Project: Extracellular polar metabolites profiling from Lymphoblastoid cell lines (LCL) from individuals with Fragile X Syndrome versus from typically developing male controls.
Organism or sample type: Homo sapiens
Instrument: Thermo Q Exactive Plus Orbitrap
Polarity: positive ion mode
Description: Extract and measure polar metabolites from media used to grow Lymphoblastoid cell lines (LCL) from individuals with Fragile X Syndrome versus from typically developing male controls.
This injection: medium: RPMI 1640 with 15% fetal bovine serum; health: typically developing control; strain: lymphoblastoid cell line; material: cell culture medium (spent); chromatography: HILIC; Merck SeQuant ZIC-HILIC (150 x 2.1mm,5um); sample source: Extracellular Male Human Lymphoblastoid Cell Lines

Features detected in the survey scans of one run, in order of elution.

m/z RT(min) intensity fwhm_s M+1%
140.070 11.30 2.9e4 44 -
344.075 11.30 1.9e4 12 -
90.092 11.33 3.8e5 16 -
286.993 11.33 4.9e4 12 -
189.151 11.33 4.1e4 16 -
233.149 11.35 6.2e4 16 -
275.025 11.35 5.9e4 17 -
253.043 11.35 5.5e4 12 -
485.289 11.35 4.0e4 118 -
240.142 11.35 3.6e4 122 -
138.103 11.35 3.1e4 16 -
215.158 11.35 2.1e4 20 -
75.100 11.37 4.1e5 10 -
190.156 11.37 4.6e4 16 -
296.074 11.37 3.3e4 22 -
394.984 11.37 3.2e4 34 -
117.067 11.40 6.8e4 7 -
186.076 11.40 6.0e4 124 -
373.014 11.40 5.8e4 29 -
168.065 11.40 4.6e4 136 -
130.164 11.40 3.3e4 13 -
141.091 11.40 2.2e4 18 -
366.139 11.42 1.9e5 64 -
659.239 11.42 4.1e4 50 -
145.027 11.42 3.9e4 19 -
365.105 11.42 3.4e4 28 -
150.055 11.42 3.2e4 87 -
175.066 11.42 2.9e4 20 -
502.315 11.42 2.8e4 31 -
354.205 11.45 5.1e4 17 -
197.153 11.45 3.2e4 96 -
432.981 11.45 2.8e4 28 -
116.067 11.47 2.7e5 16 -
265.187 11.47 2.5e5 19 -
275.037 11.47 1.8e5 28 -
323.101 11.47 1.3e5 17 -
230.043 11.47 1.3e5 19 -
344.184 11.47 1.1e5 19 -
116.076 11.47 9.7e4 19 -
157.097 11.47 9.0e4 25 -
171.053 11.47 7.0e4 25 -
505.091 11.47 4.1e4 20 -
309.973 11.47 3.9e4 35 -
663.452 11.47 3.6e4 39 -
474.312 11.47 2.9e4 9 -
123.044 11.47 2.8e4 16 -
134.094 11.49 2.8e5 16 -
98.060 11.49 1.5e5 26 -
658.237 11.49 1.3e5 63 -
221.149 11.49 8.3e4 17 -
441.065 11.49 7.6e4 22 -
344.086 11.49 6.7e4 13 -
293.106 11.49 5.4e4 45 -
232.039 11.49 5.2e4 23 -
287.168 11.49 5.2e4 17 -
451.091 11.49 4.7e4 25 -
443.060 11.49 4.0e4 15 -
231.041 11.49 3.9e4 28 -
167.106 11.49 3.8e4 55 -
148.087 11.49 3.0e4 9 -
191.139 11.52 4.7e5 16 9
321.106 11.52 3.1e5 17 -
186.053 11.52 1.6e5 19 -
163.108 11.52 1.1e5 19 -
142.086 11.52 9.6e4 19 -
322.103 11.52 7.0e4 19 -
345.083 11.52 6.7e4 19 -
98.080 11.52 6.0e4 20 -
463.209 11.52 5.7e4 16 -
419.245 11.52 5.0e4 10 -
463.047 11.52 4.8e4 25 -
178.058 11.52 4.6e4 36 -
188.107 11.52 3.0e4 28 -
72.082 11.52 2.9e4 9 -
407.127 11.52 2.9e4 7 -
213.121 11.52 2.7e4 6 -
343.088 11.54 1.8e5 19 -
331.132 11.54 1.7e5 23 -
287.156 11.54 1.7e5 17 14
309.138 11.54 1.1e5 20 -
407.115 11.54 1.0e5 22 -
188.049 11.54 6.5e4 19 -
137.068 11.54 5.1e4 23 -
159.076 11.54 3.7e4 19 -
202.221 11.54 2.4e4 13 -
116.074 11.57 2.7e5 15 -
115.091 11.57 9.2e4 15 -
133.104 11.57 7.1e4 12 -
116.059 11.57 6.2e4 13 -
116.077 11.57 5.7e4 15 -
497.159 11.57 5.2e4 15 -
441.227 11.57 4.0e4 13 -
367.142 11.57 3.8e4 45 -
218.150 11.57 3.5e4 12 -
167.034 11.57 2.9e4 29 -
274.099 11.57 2.4e4 13 -
135.101 11.59 1.7e5 19 -
114.055 11.59 1.6e5 50 -
275.095 11.59 1.0e5 58 -
115.083 11.59 7.7e4 13 -
133.105 11.59 7.0e4 19 -
256.081 11.59 4.5e4 70 -
133.061 11.59 4.4e4 44 -
502.315 11.59 3.3e4 31 -
442.063 11.59 3.2e4 15 -
196.060 11.59 3.1e4 16 -
385.145 11.59 2.9e4 17 -
107.061 11.59 2.6e4 51 -
186.008 11.59 2.5e4 12 -
235.080 11.59 2.1e4 12 -
292.102 11.62 3.4e5 60 -
196.093 11.62 1.2e5 28 -
385.133 11.62 7.2e4 22 -
115.082 11.62 6.1e4 16 -
193.035 11.62 4.7e4 19 -
130.032 11.62 4.1e4 114 -
151.039 11.62 3.2e4 32 -
197.044 11.62 3.1e4 51 -
147.065 11.62 2.9e4 31 -
142.142 11.62 2.8e4 13 -
190.050 11.62 2.8e4 29 -
230.007 11.62 2.7e4 20 -
166.097 11.62 2.5e4 16 -
209.153 11.62 2.5e4 29 -
106.052 11.62 2.2e4 17 -
394.996 11.64 4.2e4 32 -
134.071 11.64 2.5e4 6 -
310.971 11.64 2.4e4 17 -
211.096 11.64 2.3e4 25 -
90.092 11.66 3.8e5 12 -
297.019 11.66 1.4e5 34 -
169.017 11.66 5.7e4 22 -
429.096 11.66 4.6e4 22 -
117.091 11.66 3.7e4 28 -
349.130 11.66 2.2e4 13 -
657.234 11.69 3.9e5 69 -
241.179 11.69 4.1e4 105 -
195.138 11.69 3.6e4 70 -
107.049 11.69 1.9e4 20 -
138.055 11.71 2.1e5 76 -
121.028 11.71 9.8e4 60 -
144.065 11.71 6.4e4 146 -
286.993 11.71 5.3e4 20 -
135.080 11.71 3.7e4 128 -
948.327 11.71 2.9e4 15 -
467.118 11.71 2.8e4 20 -
180.138 11.71 2.0e4 9 -
195.059 11.74 7.4e4 25 -
229.009 11.74 3.4e4 47 -
151.035 11.74 2.4e4 13 -
217.053 11.76 8.2e4 29 -
181.097 11.76 2.4e4 13 -
164.920 11.76 2.3e4 12 -
132.077 11.76 1.9e4 10 -
113.071 11.79 1.9e5 99 -
235.051 11.79 3.6e4 28 -
84.056 11.79 2.5e4 29 -
168.102 11.79 2.3e4 23 -
189.134 11.81 2.2e5 23 -
204.087 11.81 1.3e5 134 -
319.001 11.81 2.8e4 12 -
123.080 11.81 2.7e4 23 -
167.118 11.81 2.5e4 39 -
357.249 11.83 4.2e4 18 -
132.981 11.83 2.3e4 25 -
87.100 11.83 2.2e4 38 -
180.904 11.86 3.5e4 42 -
297.007 11.86 2.3e4 7 -
152.100 11.86 2.3e4 16 -
236.164 11.86 1.7e4 9 -
314.084 11.88 1.8e5 34 -
388.121 11.88 5.3e4 42 -
183.110 11.91 5.9e4 19 -
205.092 11.91 5.0e4 12 -
340.883 11.91 2.4e4 10 -
144.102 11.93 1.5e5 20 -
143.118 11.93 4.0e4 118 -
130.163 11.93 3.5e4 39 -
104.037 11.93 2.4e4 12 -
87.092 11.96 4.2e5 7 -
244.097 11.96 9.6e4 101 -
205.118 11.96 4.1e4 23 -
178.086 11.96 2.8e4 18 -
153.091 11.96 2.3e4 18 -
237.954 11.98 5.0e4 47 -
131.089 11.98 4.2e4 16 -
108.057 11.98 3.7e4 102 -
300.891 11.98 3.4e4 32 -
404.174 11.98 3.0e4 13 -
208.133 11.98 2.1e4 9 -
226.904 12.01 4.1e4 31 -
382.865 12.01 2.9e4 20 -
121.076 12.01 2.4e4 9 -
75.103 12.01 2.2e4 18 -
235.080 12.01 2.1e4 23 -
149.096 12.01 2.1e4 13 -
258.938 12.03 3.7e4 26 -
156.149 12.03 3.5e4 58 -
188.139 12.03 3.4e4 20 -
132.166 12.03 2.8e4 12 -
138.102 12.03 2.6e4 22 -
158.992 12.03 2.6e4 20 -
279.101 12.03 2.0e4 10 -
142.142 12.03 2.0e4 10 -
220.206 12.03 1.9e4 10 -
87.092 12.05 4.9e5 6 -
132.077 12.05 4.8e4 15 -
169.097 12.05 3.0e4 35 -
162.112 12.05 3.0e4 37 -
168.138 12.05 2.3e4 10 -
102.066 12.05 1.8e4 12 -
708.509 12.08 4.4e4 53 -
89.073 12.08 3.1e4 53 -
188.129 12.08 3.1e4 32 -
242.907 12.08 3.0e4 32 -
261.120 12.08 2.8e4 31 -
166.122 12.08 2.3e4 15 -
186.196 12.08 2.2e4 13 -
164.120 12.10 3.3e4 34 -
230.102 12.10 3.0e4 28 -
152.082 12.10 2.8e4 45 -
303.920 12.10 2.4e4 22 -
186.944 12.13 4.9e4 35 -
190.097 12.13 3.4e4 35 -
168.102 12.13 3.2e4 9 -
157.170 12.13 2.7e4 20 -
198.123 12.13 2.4e4 22 -
198.185 12.13 2.2e4 12 -
164.930 12.15 3.1e5 44 -
236.957 12.15 6.9e4 42 -
120.972 12.15 4.7e4 37 -
659.239 12.15 2.6e4 15 -
123.080 12.15 2.6e4 6 -
162.907 12.15 2.6e4 31 -
87.092 12.18 4.9e5 13 -
124.041 12.18 1.1e5 76 -
284.888 12.18 4.0e4 37 -
181.122 12.18 3.7e4 32 -
202.107 12.18 2.7e4 55 -
210.196 12.18 2.2e4 10 -
192.174 12.18 2.1e4 10 -
280.162 12.18 2.0e4 25 -
139.123 12.20 4.8e5 39 -
144.927 12.20 6.6e4 41 -
223.954 12.20 6.0e4 26 -
122.006 12.20 5.5e4 34 -
174.112 12.20 3.0e4 16 -
373.321 12.20 2.9e4 18 -
215.157 12.20 2.8e4 45 -
134.060 12.20 2.1e4 18 -
214.981 12.20 2.0e4 13 -
177.102 12.22 1.1e5 44 -
130.155 12.22 3.7e4 23 -
285.200 12.22 3.6e4 41 -
105.034 12.22 3.4e4 58 -
154.922 12.22 3.0e4 29 -
175.131 12.22 2.5e4 38 -
98.080 12.22 2.1e4 13 -
186.912 12.25 8.0e4 37 -
222.920 12.25 3.9e4 34 -
124.937 12.25 3.6e4 28 -
234.917 12.25 3.4e4 25 -
170.081 12.25 3.2e4 41 -
306.217 12.25 2.9e4 29 -
147.065 12.25 2.7e4 19 -
203.006 12.27 1.1e5 44 -
201.972 12.27 6.5e4 38 -
203.150 12.27 6.4e4 31 -
128.082 12.27 3.9e4 63 -
358.233 12.27 3.6e4 42 -
216.878 12.27 3.1e4 31 -
130.164 12.30 4.4e4 32 -
107.967 12.30 4.1e4 42 -
286.237 12.30 4.0e4 106 -
88.079 12.30 4.0e4 26 -
238.952 12.30 3.4e4 39 -
160.097 12.30 3.2e4 37 -
132.166 12.30 3.1e4 7 -
126.077 12.30 2.9e4 25 -
84.064 12.30 2.6e4 18 -
154.097 12.30 2.6e4 12 -
124.059 12.30 2.6e4 12 -
123.092 12.30 2.6e4 28 -
99.100 12.30 2.5e4 37 -
154.912 12.30 2.3e4 26 -
487.213 12.32 8.7e4 16 -
184.889 12.32 3.3e4 32 -
117.066 12.32 3.2e4 25 -
178.086 12.32 2.5e4 16 -
133.133 12.32 2.5e4 13 -
325.160 12.35 1.4e5 20 -
241.179 12.35 3.5e4 18 -
97.065 12.35 2.5e4 12 -
150.112 12.35 2.3e4 15 -
124.041 12.37 1.2e5 16 -
81.070 12.37 5.0e4 74 -
79.022 12.37 3.3e4 108 -
153.138 12.37 2.1e4 7 -
347.142 12.40 4.8e4 22 -
90.055 12.40 3.7e4 140 -
231.069 12.42 1.1e5 31 -
137.107 12.42 4.0e4 42 -
85.085 12.44 3.9e5 6 -
255.097 12.44 6.3e4 32 -
220.133 12.44 5.5e4 45 -
160.983 12.44 5.2e4 82 -
289.040 12.44 4.8e4 29 -
165.067 12.44 4.0e4 69 -
196.126 12.44 3.7e4 104 -
301.009 12.47 3.5e4 13 -
126.077 12.47 3.2e4 10 -
100.040 12.47 2.7e4 58 -
123.055 12.49 3.4e5 124 -
189.134 12.49 2.3e5 17 -
250.051 12.49 1.6e5 28 -
137.071 12.49 5.6e4 31 -
164.120 12.49 4.6e4 22 -
344.184 12.49 3.5e4 6 -
181.014 12.49 3.3e4 47 -
178.159 12.49 3.2e4 15 -
131.156 12.49 3.2e4 58 -
147.106 12.52 1.7e5 15 -
130.092 12.52 1.4e5 15 -
368.221 12.52 7.4e4 19 -
322.991 12.52 5.2e4 28 -
430.994 12.52 3.5e4 15 -
147.131 12.52 3.3e4 6 -
130.091 12.54 1.2e5 19 -
185.069 12.54 8.9e4 17 -
170.092 12.54 8.5e4 23 -
350.135 12.54 6.9e4 15 -
365.105 12.54 6.5e4 23 -
147.104 12.54 6.1e4 20 -
141.113 12.54 3.5e4 61 -
108.081 12.54 3.3e4 82 -
83.061 12.57 3.9e5 25 -
359.163 12.57 2.0e5 17 -
349.138 12.57 1.5e5 13 -
311.035 12.57 1.4e5 28 -
293.218 12.57 1.3e5 9 -
289.053 12.57 1.3e5 20 -
371.119 12.57 1.0e5 15 -
413.164 12.57 6.8e4 16 -
435.145 12.57 6.7e4 16 -
247.184 12.57 6.5e4 15 -
479.122 12.57 6.0e4 16 -
212.105 12.57 5.2e4 10 -
372.117 12.57 4.7e4 9 -
107.070 12.57 4.5e4 36 -
245.056 12.57 4.4e4 17 -
152.107 12.57 4.3e4 44 -
760.218 12.57 4.1e4 131 -
88.095 12.57 3.6e4 41 -
686.200 12.57 3.3e4 121 -
215.175 12.57 2.9e4 76 -
74.102 12.57 2.5e4 15 -
213.098 12.59 4.4e5 29 -
112.076 12.59 2.0e5 20 -
101.108 12.59 1.8e5 19 -
315.187 12.59 1.5e5 13 -
337.169 12.59 1.1e5 17 -
210.108 12.59 1.1e5 25 -
131.083 12.59 8.5e4 17 -
315.200 12.59 7.7e4 13 -
251.135 12.59 5.2e4 26 -
519.370 12.59 4.6e4 32 -
469.096 12.59 4.1e4 12 -
610.182 12.59 3.9e4 64 -
251.185 12.59 3.5e4 6 -
94.065 12.61 1.4e5 20 -
173.128 12.61 1.0e5 20 -
244.059 12.61 9.0e4 23 -
89.108 12.61 6.7e4 67 -
85.065 12.61 5.8e4 23 -
204.134 12.61 5.7e4 20 -
225.014 12.61 3.9e4 31 -
207.050 12.61 3.7e4 23 -
168.123 12.61 3.7e4 73 -
209.074 12.64 1.1e5 25 -
156.102 12.64 6.8e4 31 -
147.099 12.64 5.1e4 16 -
351.133 12.64 4.6e4 15 -
113.060 12.64 4.5e4 48 -
190.050 12.64 3.4e4 13 -
183.974 12.64 2.7e4 15 -
174.124 12.66 8.1e4 12 -
191.022 12.66 5.1e4 23 -
130.154 12.66 4.9e4 60 -
267.058 12.66 4.1e4 26 -
236.957 12.66 3.7e4 19 -
200.128 12.66 2.4e4 12 -
132.077 12.69 1.4e5 9 -
82.066 12.69 1.1e5 22 -
233.124 12.69 6.6e4 12 -
214.099 12.69 5.6e4 28 -
85.078 12.69 5.5e4 15 -
129.139 12.69 4.4e4 55 -
213.094 12.69 3.0e4 19 -
107.967 12.69 2.4e4 10 -
128.071 12.71 2.8e5 54 -
